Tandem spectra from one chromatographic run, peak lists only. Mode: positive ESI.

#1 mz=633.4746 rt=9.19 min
129.068 20
153.090 19
189.116 19
203.183 22
214.173 20
226.950 100
227.954 20
256.188 23
267.178 19
285.224 19
295.150 28
295.239 19
325.103 23
361.314 26

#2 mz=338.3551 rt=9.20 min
91.053 32
93.070 58
97.067 34
100.076 45
107.084 35
109.101 50
111.117 43
114.089 68
121.099 48
122.102 33
125.097 31
135.115 100
149.137 42
296.330 28

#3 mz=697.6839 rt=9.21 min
151.154 6
160.963 6
192.923 6
200.955 6
226.951 12
327.134 6
340.853 9
358.111 6
360.324 100
361.333 15
363.294 8
446.855 7
584.088 7
694.438 6

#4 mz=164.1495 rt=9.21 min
106.068 16
108.076 14
120.080 46
121.086 25
122.094 15
133.091 15
134.096 87
135.105 100
136.108 63
146.098 13
148.113 59
149.122 45
150.123 19
162.132 13

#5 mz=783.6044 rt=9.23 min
184.074 10
393.297 100
394.302 26
395.306 4
413.267 50
414.267 20

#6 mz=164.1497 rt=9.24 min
106.070 8
110.081 11
120.079 26
128.966 11
132.080 9
134.057 11
134.096 66
135.104 100
136.106 11
147.103 10
148.114 15
149.119 53
150.123 10
162.116 9

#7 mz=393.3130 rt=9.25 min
107.963 10
121.022 24
147.123 15
149.022 100
150.027 33
167.038 13
191.171 12
251.087 9
274.141 14
281.170 29
283.177 10
283.840 9
333.157 10
391.245 11

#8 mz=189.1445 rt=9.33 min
100.957 16
115.052 18
117.958 17
121.100 15
134.095 76
135.101 23
149.121 100
150.123 13
159.090 12
171.104 13
172.095 18
173.108 16
174.127 25
189.142 13

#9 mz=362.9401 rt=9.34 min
122.982 25
127.148 22
135.085 25
158.963 91
159.971 32
193.083 27
226.955 38
249.219 23
294.943 23
296.120 24
307.152 26
330.173 25
361.243 100
361.342 30

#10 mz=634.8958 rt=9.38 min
158.965 20
159.964 14
195.099 16
226.951 100
235.132 14
240.215 20
243.111 14
337.206 14
362.852 14
381.207 14
403.837 16
412.133 14
413.265 16
423.208 14

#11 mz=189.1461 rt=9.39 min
91.053 13
108.903 11
130.064 14
133.091 11
134.097 100
141.071 15
146.090 14
147.093 21
149.119 50
150.121 26
160.111 12
173.111 15
174.118 20
175.134 14

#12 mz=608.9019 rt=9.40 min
158.958 27
163.076 14
173.075 14
200.951 100
249.155 17
251.130 14
268.938 14
293.131 16
296.157 13
347.287 17
379.907 16
432.276 13
605.350 13
606.491 15

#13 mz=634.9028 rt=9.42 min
158.963 45
226.950 100
227.952 21
235.132 22
263.124 17
265.175 16
354.208 16
362.850 23
366.912 19
393.289 16
394.355 17
450.817 19
563.220 19
632.469 23

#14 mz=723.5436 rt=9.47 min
166.055 44
226.951 100
243.937 55
249.140 54
311.842 43
312.950 47
372.245 54
385.168 56
393.283 50
395.303 47
404.912 44
407.258 61
570.848 45
685.421 48

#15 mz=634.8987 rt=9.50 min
140.962 19
147.112 17
158.965 16
184.067 15
226.951 100
233.158 18
250.164 15
265.138 15
298.868 14
362.067 16
362.931 13
383.205 14
465.279 15
541.303 15

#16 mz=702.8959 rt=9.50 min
158.962 33
226.952 100
234.884 13
256.914 13
265.956 12
294.940 24
295.940 12
310.939 14
327.140 12
345.959 13
349.191 12
362.928 21
363.845 12
690.726 14

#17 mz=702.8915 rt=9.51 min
110.947 15
158.965 21
165.091 13
208.028 12
226.952 100
294.941 27
336.891 13
338.211 12
342.860 13
362.926 26
430.907 17
431.116 17
473.817 12
640.504 13

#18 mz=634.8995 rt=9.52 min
119.006 16
158.965 38
218.105 20
226.952 100
253.870 19
294.862 26
294.939 35
362.858 22
363.932 18
379.172 17
389.185 14
394.883 15
437.203 15
632.416 15

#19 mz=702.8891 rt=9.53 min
158.886 13
158.965 26
226.951 100
228.059 11
238.107 14
243.937 11
272.122 14
294.940 29
344.868 14
362.926 17
385.269 13
391.328 12
498.828 12
603.507 13

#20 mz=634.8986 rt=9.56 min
158.967 12
226.953 100
227.954 13
275.164 13
277.145 12
293.921 13
294.867 13
294.941 12
295.862 14
336.921 12
362.930 13
369.306 13
500.879 14
545.428 14

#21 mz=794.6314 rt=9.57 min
179.066 16
184.073 100
270.981 17
284.844 16
294.941 16
298.005 16
320.879 16
373.240 18
424.338 20
494.486 32
499.851 19
522.814 18
727.976 17
753.808 16

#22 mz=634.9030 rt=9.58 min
158.965 36
161.023 11
165.015 9
226.874 9
226.951 100
280.128 9
283.109 11
294.941 9
348.950 9
356.924 9
362.930 12
378.933 12
447.914 9
573.496 10

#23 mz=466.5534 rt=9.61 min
107.968 64
116.010 67
135.006 81
242.283 71
249.118 53
260.073 58
262.150 81
266.148 66
295.342 52
325.143 90
405.225 52
407.207 88
444.971 63
463.514 100

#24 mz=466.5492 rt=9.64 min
123.041 79
129.985 80
135.001 86
137.057 77
158.964 91
211.100 91
243.247 100
348.213 71
349.176 74
355.095 87
367.197 70
407.158 89
449.144 79
459.119 69

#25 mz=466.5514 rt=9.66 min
90.982 60
107.965 61
169.081 59
214.263 64
231.014 72
241.265 51
249.152 79
263.863 60
293.167 60
309.159 100
345.201 64
379.196 67
429.259 56
464.387 58

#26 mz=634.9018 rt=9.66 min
158.964 46
226.950 100
227.948 14
265.962 15
289.058 16
294.936 26
296.860 14
323.107 16
362.916 30
393.279 15
406.901 16
425.827 15
515.513 17
546.469 14

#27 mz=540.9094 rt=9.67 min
200.951 100
226.952 12
267.086 11
270.969 13
282.976 15
336.928 44
337.845 14
337.922 12
352.819 12
404.922 12
430.860 12
468.367 13
539.259 11
539.347 14

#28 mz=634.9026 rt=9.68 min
120.963 13
140.973 13
158.961 37
226.950 100
264.099 11
294.938 15
300.897 12
311.244 11
362.925 40
373.142 17
429.279 13
498.831 13
548.465 13
574.490 12

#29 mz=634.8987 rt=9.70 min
158.964 23
226.950 100
276.271 14
285.150 15
294.944 16
321.164 15
344.934 13
349.213 15
350.244 12
362.931 12
407.270 15
437.179 12
601.528 17
633.152 14

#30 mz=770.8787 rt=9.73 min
135.003 19
158.966 21
184.073 51
200.951 17
226.951 100
276.967 16
294.937 43
362.927 34
425.902 16
430.917 21
441.288 18
461.374 16
478.858 18
768.579 23

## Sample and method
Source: Acropora yongei
Acquired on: maXis
Study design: Acropora yongei corals were examined for changes in platelet-activating factor (PAF) and related lipids under tissue growth, shading versus higher UV light, and competitive interactions.
Extract: 70% methanol
Method: C18 UPLC, positive ESI, maXis Q-TOF
Material: coral tissue extract
Project: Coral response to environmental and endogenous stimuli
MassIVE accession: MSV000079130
